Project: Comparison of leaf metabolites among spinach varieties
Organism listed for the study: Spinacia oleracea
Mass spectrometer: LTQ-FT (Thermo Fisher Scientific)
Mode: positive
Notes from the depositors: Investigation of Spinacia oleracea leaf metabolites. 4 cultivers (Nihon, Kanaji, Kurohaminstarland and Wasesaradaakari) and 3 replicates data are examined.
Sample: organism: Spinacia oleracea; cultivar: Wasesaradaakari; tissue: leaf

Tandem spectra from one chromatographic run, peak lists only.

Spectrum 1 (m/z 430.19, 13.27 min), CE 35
strong (>30%): 215.11 233.11 250.12 250.95 280.46 394.36 412.40 420.67
medium (5-30%): 232.20 421.46

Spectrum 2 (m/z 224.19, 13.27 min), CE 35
strong (>30%): 183.06 206.42 207.23
medium (5-30%): 93.16 165.05 178.18 196.31 203.08 214.87 218.25

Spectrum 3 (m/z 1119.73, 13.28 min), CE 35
strong (>30%): 721.38 805.37 854.09

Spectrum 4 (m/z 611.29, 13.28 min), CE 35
strong (>30%): 397.22 398.23 399.24 449.19 450.29 579.36
medium (5-30%): 195.13 370.25 438.15 448.19

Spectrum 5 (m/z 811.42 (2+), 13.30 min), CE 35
strong (>30%): 680.25 736.90
medium (5-30%): 666.22 681.02 722.76 788.28 789.04 1164.53 1165.53 1222.63

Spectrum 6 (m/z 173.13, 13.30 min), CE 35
strong (>30%): 150.16
medium (5-30%): 132.13
weak (<5%): 117.23 127.25 131.26 152.33 155.09 156.21 164.42

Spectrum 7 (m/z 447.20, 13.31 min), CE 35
strong (>30%): 195.14 340.15 358.17 429.19
medium (5-30%): 193.22 221.10 310.15
weak (<5%): 150.18 167.21 178.27

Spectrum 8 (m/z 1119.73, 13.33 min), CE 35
strong (>30%): 1012.81

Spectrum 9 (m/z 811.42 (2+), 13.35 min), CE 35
strong (>30%): 680.43 736.92
medium (5-30%): 666.35 679.81 722.95 728.14 788.60 793.56 1066.50 1165.52

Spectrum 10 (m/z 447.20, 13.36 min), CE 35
strong (>30%): 195.10 340.16 358.21 429.13
medium (5-30%): 221.04 310.11
weak (<5%): 167.16 178.12 193.16 262.10

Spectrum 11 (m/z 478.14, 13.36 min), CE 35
strong (>30%): 177.06 195.12 284.14 315.91
medium (5-30%): 153.15 339.07 356.58 459.81
weak (<5%): 357.34 460.47

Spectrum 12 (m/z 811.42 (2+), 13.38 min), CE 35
strong (>30%): 680.15 736.70
medium (5-30%): 666.47 680.90 722.73 737.46 788.22 793.55 1164.51 1165.50

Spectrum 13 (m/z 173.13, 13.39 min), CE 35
strong (>30%): 150.24
weak (<5%): 127.20 131.26 132.24 152.53 155.14 156.15 164.41

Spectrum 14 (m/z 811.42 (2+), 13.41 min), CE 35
strong (>30%): 680.16 736.70 737.43
medium (5-30%): 666.16 680.94 723.10 788.54 1164.55 1165.56 1222.52

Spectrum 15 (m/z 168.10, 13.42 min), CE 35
strong (>30%): 151.19

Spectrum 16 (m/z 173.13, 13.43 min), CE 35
strong (>30%): 150.23
weak (<5%): 127.29 132.23 152.27 155.12 164.05 164.73

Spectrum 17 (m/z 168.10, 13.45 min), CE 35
strong (>30%): 151.15

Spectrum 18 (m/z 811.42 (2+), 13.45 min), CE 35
strong (>30%): 680.23 736.94
medium (5-30%): 666.47 681.02 722.72 736.34 788.40 793.81 1066.37 1165.53

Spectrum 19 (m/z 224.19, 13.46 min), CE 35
strong (>30%): 178.08 182.85 207.20
medium (5-30%): 142.65 165.17 196.14 206.15 208.09 209.45 215.67

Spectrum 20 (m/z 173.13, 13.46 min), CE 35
strong (>30%): 150.17
weak (<5%): 127.23 131.21 132.17 145.28 152.20 155.08 156.25 164.10 164.75

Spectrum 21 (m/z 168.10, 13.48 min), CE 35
strong (>30%): 151.19

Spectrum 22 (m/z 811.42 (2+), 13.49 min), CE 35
strong (>30%): 680.16 736.91
medium (5-30%): 666.22 680.92 722.84 788.47 793.52 1164.52 1165.51 1222.58

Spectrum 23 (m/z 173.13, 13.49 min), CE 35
strong (>30%): 150.28
medium (5-30%): 132.20 155.10
weak (<5%): 127.27 131.31 145.23 152.29 156.25 164.31

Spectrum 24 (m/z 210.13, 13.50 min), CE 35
strong (>30%): 164.34 168.17 169.08 182.26 192.17 193.09 194.13
medium (5-30%): 144.30 180.25 189.34

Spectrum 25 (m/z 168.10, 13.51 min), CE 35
strong (>30%): 151.14

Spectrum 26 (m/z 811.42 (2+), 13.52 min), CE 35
strong (>30%): 680.47 736.92
medium (5-30%): 666.56 679.85 722.78 788.34 789.01 1066.46 1165.58 1222.54

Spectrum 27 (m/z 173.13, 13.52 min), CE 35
strong (>30%): 150.25
medium (5-30%): 132.15 155.05
weak (<5%): 127.22 130.28 131.40 152.16 156.21 164.07 164.82

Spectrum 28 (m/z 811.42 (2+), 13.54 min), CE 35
strong (>30%): 680.24 736.81
medium (5-30%): 666.52 681.09 723.11 737.54 788.49 793.53 1066.47 1165.57

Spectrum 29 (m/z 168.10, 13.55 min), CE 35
strong (>30%): 151.18

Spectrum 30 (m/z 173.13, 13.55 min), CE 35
strong (>30%): 150.14
weak (<5%): 127.21 132.13 152.43 155.12 156.32 164.46

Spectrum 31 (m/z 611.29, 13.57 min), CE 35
strong (>30%): 397.17 398.17 399.27 449.20 450.21 579.28
medium (5-30%): 195.12 437.20 448.17 578.64

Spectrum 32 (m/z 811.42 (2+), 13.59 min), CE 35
strong (>30%): 680.19 736.91
medium (5-30%): 666.17 680.86 722.84 788.46 793.92 1066.44 1164.49 1165.54

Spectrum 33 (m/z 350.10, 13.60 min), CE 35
strong (>30%): 275.03
medium (5-30%): 179.10 332.16
weak (<5%): 160.16 162.18 268.70 314.05 323.27 328.69 340.63

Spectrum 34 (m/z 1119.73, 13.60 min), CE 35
strong (>30%): 647.33 988.00

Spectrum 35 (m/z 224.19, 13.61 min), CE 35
strong (>30%): 207.16
medium (5-30%): 154.13 165.17 178.16 183.13 196.28 200.88 206.44 208.22 215.67

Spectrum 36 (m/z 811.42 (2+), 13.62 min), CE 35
strong (>30%): 680.37 736.87
medium (5-30%): 666.21 722.79 788.29 788.96 793.98 1066.52 1165.46 1222.59

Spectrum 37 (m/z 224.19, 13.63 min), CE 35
strong (>30%): 183.02 207.23
medium (5-30%): 165.14 176.41 178.08 180.08 196.16 206.19 208.23 215.09

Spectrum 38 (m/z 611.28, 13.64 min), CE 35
strong (>30%): 397.20 398.20 399.18 449.26 450.27 579.14
medium (5-30%): 195.12 196.22 438.24 448.23

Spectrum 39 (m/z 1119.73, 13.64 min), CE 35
strong (>30%): 1004.08
medium (5-30%): 472.37

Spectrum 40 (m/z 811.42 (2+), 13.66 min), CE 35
strong (>30%): 680.22 736.89
medium (5-30%): 666.18 680.88 722.77 728.06 788.51 793.97 1165.50 1222.55

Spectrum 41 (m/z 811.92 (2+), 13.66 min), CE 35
strong (>30%): 680.57 736.76 737.47
medium (5-30%): 666.32 681.46 723.51 788.89 794.03 1165.54 1166.58

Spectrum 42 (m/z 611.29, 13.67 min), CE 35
strong (>30%): 397.27 398.25 399.32 449.26 450.28 579.21
medium (5-30%): 195.17 367.24 438.16 448.19

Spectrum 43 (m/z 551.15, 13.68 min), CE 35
strong (>30%): 389.09

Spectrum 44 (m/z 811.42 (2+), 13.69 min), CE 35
strong (>30%): 680.59 736.91
medium (5-30%): 666.25 679.97 722.74 788.21 788.97 793.59 1165.52 1222.57

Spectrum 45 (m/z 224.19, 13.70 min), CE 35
strong (>30%): 183.00 207.13
medium (5-30%): 165.23 177.95 196.17 206.25 208.25 211.86 214.62 215.81

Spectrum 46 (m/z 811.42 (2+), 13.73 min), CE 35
strong (>30%): 680.52 736.70 737.42 788.55
medium (5-30%): 666.32 679.90 722.75 793.61 1165.50 1222.57

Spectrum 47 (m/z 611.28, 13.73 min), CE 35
strong (>30%): 397.25 398.22 399.21 449.19 450.17 579.25
medium (5-30%): 367.31 437.21 438.23 448.21

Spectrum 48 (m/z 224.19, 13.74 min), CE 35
strong (>30%): 183.06 207.22
medium (5-30%): 122.15 161.14 165.15 178.10 195.98 197.22 200.78 206.24

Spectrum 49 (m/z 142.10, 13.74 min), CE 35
strong (>30%): 121.63 130.50
medium (5-30%): 60.36 98.12 99.33 100.39 114.29 124.24 125.28
weak (<5%): 110.13

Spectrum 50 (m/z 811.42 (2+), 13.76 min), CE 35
strong (>30%): 680.47 736.71
medium (5-30%): 666.22 679.83 722.71 737.45 788.25 788.92 793.59 1165.47

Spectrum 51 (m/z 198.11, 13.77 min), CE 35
strong (>30%): 181.14
weak (<5%): 81.34 83.35 93.22 95.41 97.27 121.30

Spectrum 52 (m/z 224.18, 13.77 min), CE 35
strong (>30%): 183.03 206.03 207.17
medium (5-30%): 165.30 178.24 196.21 197.17 200.76 208.29 215.20

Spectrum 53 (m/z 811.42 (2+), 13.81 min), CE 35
strong (>30%): 680.19 736.94
medium (5-30%): 666.44 680.91 722.73 788.40 793.55 1164.71 1165.54 1222.52

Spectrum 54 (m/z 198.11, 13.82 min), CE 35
strong (>30%): 181.15
weak (<5%): 81.29 83.25 97.24 121.31

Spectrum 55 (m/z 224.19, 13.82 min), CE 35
strong (>30%): 182.99 207.17
medium (5-30%): 165.28 178.26 179.26 206.25 208.05
weak (<5%): 84.38 164.26 167.16

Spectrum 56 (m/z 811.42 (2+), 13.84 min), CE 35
strong (>30%): 680.21 736.77
medium (5-30%): 666.28 680.97 722.74 737.42 788.51 793.68 1165.47 1222.50

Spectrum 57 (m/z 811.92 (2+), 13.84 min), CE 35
strong (>30%): 737.13
medium (5-30%): 680.17 680.83 681.49 723.22 737.92 788.94 794.07 1165.51 1166.57

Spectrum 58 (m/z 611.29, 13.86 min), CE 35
strong (>30%): 397.23 398.22 399.28 449.22 450.17 579.28
medium (5-30%): 195.20 436.38 438.04 448.29

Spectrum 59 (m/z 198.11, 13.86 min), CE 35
strong (>30%): 181.14
weak (<5%): 81.29 83.23 97.24 121.22

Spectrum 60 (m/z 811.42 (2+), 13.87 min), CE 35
strong (>30%): 680.18 736.78
medium (5-30%): 666.37 680.90 722.84 737.41 788.32 788.97 793.61 1165.49

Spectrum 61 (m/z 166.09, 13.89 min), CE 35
strong (>30%): 120.18
medium (5-30%): 149.13

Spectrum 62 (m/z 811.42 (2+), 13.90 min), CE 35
strong (>30%): 680.21 736.92
medium (5-30%): 666.43 680.90 722.96 788.58 793.64 1164.64 1165.58 1222.49

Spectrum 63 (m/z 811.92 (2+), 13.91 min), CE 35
strong (>30%): 680.16 680.94 736.84 737.50
medium (5-30%): 666.72 723.34 788.90 794.19 1165.62 1166.53

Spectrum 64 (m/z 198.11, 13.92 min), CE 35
strong (>30%): 181.14
weak (<5%): 83.21 97.33 107.29 111.33 121.27

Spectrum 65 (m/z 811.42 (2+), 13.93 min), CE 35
strong (>30%): 680.20 737.00
medium (5-30%): 666.22 680.94 722.70 736.32 788.50 793.66 1165.54 1222.52

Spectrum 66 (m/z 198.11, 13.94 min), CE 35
strong (>30%): 181.15
weak (<5%): 69.27 81.31 83.36 95.29 97.20 107.25 111.33 121.29

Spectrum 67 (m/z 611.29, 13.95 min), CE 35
strong (>30%): 397.23 398.25 399.23 449.23 450.26 579.28
medium (5-30%): 367.26 437.22 438.14 448.19

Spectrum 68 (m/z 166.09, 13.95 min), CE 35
strong (>30%): 120.20
weak (<5%): 149.17

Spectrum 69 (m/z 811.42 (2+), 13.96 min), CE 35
strong (>30%): 680.22 736.73 737.43
medium (5-30%): 666.36 680.96 722.96 788.34 793.49 1164.61 1165.56

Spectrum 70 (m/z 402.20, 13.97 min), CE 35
strong (>30%): 253.06 383.91 384.80 393.16
medium (5-30%): 205.18 222.92 258.77 290.06 295.12 345.29

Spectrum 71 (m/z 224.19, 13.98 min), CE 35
strong (>30%): 183.14 207.13
medium (5-30%): 165.16 178.25 182.27 196.04 201.13 206.11 208.18 215.06

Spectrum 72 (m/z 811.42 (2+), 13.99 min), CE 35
strong (>30%): 680.21 736.76 737.45
medium (5-30%): 666.23 680.98 722.89 788.55 793.59 1164.49 1165.52

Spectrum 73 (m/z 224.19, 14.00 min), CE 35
strong (>30%): 183.01 206.35 207.24
medium (5-30%): 165.13 178.27 196.28 201.22 208.19 215.17
weak (<5%): 188.21

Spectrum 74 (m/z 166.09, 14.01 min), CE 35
strong (>30%): 120.22
weak (<5%): 148.12 149.18

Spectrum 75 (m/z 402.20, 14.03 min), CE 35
strong (>30%): 223.17 252.53 253.19 295.05 370.82 384.23 392.96 394.03
medium (5-30%): 222.46 378.82

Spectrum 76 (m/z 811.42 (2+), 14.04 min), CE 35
strong (>30%): 680.60 736.88
medium (5-30%): 666.23 679.93 722.78 727.86 788.41 794.07 1164.54 1165.52

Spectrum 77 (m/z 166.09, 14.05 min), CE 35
strong (>30%): 120.21
weak (<5%): 149.18

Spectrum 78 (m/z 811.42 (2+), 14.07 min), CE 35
strong (>30%): 680.21 736.42 737.06
medium (5-30%): 666.17 680.99 722.78 788.27 793.65 1164.53 1165.54

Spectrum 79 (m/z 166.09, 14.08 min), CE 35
strong (>30%): 120.21
weak (<5%): 148.16 149.17

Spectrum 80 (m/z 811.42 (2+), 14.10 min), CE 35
strong (>30%): 680.47 737.05
medium (5-30%): 666.22 679.78 722.65 736.41 788.28 793.64 1164.62 1165.53

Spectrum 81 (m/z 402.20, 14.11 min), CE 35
strong (>30%): 222.86 252.18 252.88 294.75 384.34
medium (5-30%): 258.61 340.07 378.95 383.43 393.00

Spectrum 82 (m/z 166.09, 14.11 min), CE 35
strong (>30%): 120.22
weak (<5%): 149.14

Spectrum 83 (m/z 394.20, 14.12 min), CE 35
strong (>30%): 302.17 330.17
medium (5-30%): 261.16 289.12 349.10 376.13
weak (<5%): 225.04 257.09 300.21 350.23

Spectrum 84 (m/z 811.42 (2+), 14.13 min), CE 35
strong (>30%): 680.25 736.75
medium (5-30%): 666.15 680.93 722.97 737.46 788.45 1164.72 1165.55 1222.58

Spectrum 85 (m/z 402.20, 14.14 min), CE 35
strong (>30%): 252.85
medium (5-30%): 222.89 279.24 294.99 383.30 384.13 384.73 385.86 392.61
weak (<5%): 251.49

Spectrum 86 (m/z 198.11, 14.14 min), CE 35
strong (>30%): 181.15
weak (<5%): 83.31

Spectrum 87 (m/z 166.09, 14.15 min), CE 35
strong (>30%): 120.21
weak (<5%): 149.10

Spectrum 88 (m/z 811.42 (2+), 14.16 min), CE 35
strong (>30%): 680.22 736.75
medium (5-30%): 666.20 680.92 722.71 737.47 788.34 1164.59 1165.55 1222.49

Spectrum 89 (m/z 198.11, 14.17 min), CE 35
strong (>30%): 181.13

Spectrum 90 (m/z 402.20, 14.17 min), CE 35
strong (>30%): 222.77 253.00 384.27
medium (5-30%): 252.15 259.02 287.87 294.57 314.50 385.03 393.58

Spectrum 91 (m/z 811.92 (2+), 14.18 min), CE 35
strong (>30%): 681.01 736.65 737.46
medium (5-30%): 666.10 666.92 680.28 723.21 788.90 1165.49 1166.58

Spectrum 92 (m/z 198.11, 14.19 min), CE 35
strong (>30%): 181.16

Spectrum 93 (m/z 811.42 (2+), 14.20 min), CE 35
strong (>30%): 680.27 736.92
medium (5-30%): 666.21 681.04 722.92 788.22 788.97 793.53 1165.52 1222.57

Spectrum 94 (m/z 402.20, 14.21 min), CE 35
strong (>30%): 222.87 252.98 378.83 384.19
medium (5-30%): 316.67 330.22 358.17 359.73 385.03 395.53

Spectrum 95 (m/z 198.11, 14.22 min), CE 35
strong (>30%): 181.17

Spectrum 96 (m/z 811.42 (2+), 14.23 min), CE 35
strong (>30%): 680.34 736.91
medium (5-30%): 666.40 722.77 788.35 789.06 793.55 1066.47 1164.43 1165.58

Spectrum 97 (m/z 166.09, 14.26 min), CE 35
strong (>30%): 120.21
weak (<5%): 149.11

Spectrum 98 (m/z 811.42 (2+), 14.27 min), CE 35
strong (>30%): 680.25 736.76 737.49
medium (5-30%): 666.54 681.03 723.07 788.43 793.59 1165.54 1222.42

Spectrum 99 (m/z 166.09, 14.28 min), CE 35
strong (>30%): 120.20
weak (<5%): 149.11

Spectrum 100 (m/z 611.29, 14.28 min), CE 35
strong (>30%): 397.13 398.22 399.23 449.14 450.13 579.29
medium (5-30%): 195.14 367.13 438.18 448.17

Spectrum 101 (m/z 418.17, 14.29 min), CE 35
strong (>30%): 238.17
medium (5-30%): 147.12 148.13 242.10 286.15 400.15
weak (<5%): 224.18 256.17 268.12 382.14

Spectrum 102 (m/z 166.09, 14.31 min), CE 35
strong (>30%): 120.21
weak (<5%): 149.18

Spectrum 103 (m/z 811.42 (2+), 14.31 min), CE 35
strong (>30%): 680.21 736.75 737.46
medium (5-30%): 666.44 680.81 722.72 788.51 793.65 1164.52 1165.53

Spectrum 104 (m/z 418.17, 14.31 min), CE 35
strong (>30%): 238.14
medium (5-30%): 147.09 148.19 224.06 242.17 286.02 400.13
weak (<5%): 250.16 268.09 381.97

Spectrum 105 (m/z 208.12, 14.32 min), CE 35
strong (>30%): 134.41 138.25 149.24 151.21 152.13 167.06 190.18
medium (5-30%): 166.15 180.20 184.98

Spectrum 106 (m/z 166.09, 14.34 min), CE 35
strong (>30%): 120.20
medium (5-30%): 149.19

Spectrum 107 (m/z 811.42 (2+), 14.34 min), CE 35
strong (>30%): 680.24 736.89
medium (5-30%): 666.17 666.93 680.97 722.76 788.49 793.58 1066.49 1165.54

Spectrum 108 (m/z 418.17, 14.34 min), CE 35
strong (>30%): 238.11 242.19 400.08
medium (5-30%): 147.13 148.23 168.21 224.25 286.03 381.97
weak (<5%): 268.16

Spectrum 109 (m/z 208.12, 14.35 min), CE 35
strong (>30%): 149.24 151.10 152.25 167.12 190.14
medium (5-30%): 134.16 138.18 146.27 166.04 180.10

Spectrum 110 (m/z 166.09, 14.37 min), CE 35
strong (>30%): 120.21
weak (<5%): 149.21

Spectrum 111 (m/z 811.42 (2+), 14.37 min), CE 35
strong (>30%): 680.40 736.72
medium (5-30%): 666.21 679.75 722.74 737.45 788.26 793.46 1164.46 1165.47

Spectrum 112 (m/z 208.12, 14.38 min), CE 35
strong (>30%): 152.26 162.23 167.11 180.19 190.10
medium (5-30%): 133.20 138.25 146.24 149.26 166.20

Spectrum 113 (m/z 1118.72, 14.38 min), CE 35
strong (>30%): 613.36 644.04 646.42
medium (5-30%): 972.78

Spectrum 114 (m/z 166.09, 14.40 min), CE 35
strong (>30%): 120.21
weak (<5%): 149.18

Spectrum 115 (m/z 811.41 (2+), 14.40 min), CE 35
strong (>30%): 680.23 736.96
medium (5-30%): 666.44 680.92 722.79 736.34 788.23 1164.49 1165.49 1222.58

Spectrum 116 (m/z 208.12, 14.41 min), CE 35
strong (>30%): 138.20 146.13 151.16 152.13 162.20 167.15 190.16
medium (5-30%): 134.32 149.23 166.31

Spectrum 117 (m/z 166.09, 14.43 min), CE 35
strong (>30%): 120.22
medium (5-30%): 149.17

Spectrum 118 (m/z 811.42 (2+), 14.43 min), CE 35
strong (>30%): 680.19 736.88
medium (5-30%): 666.13 680.90 722.77 788.43 793.98 1066.46 1164.44 1165.53
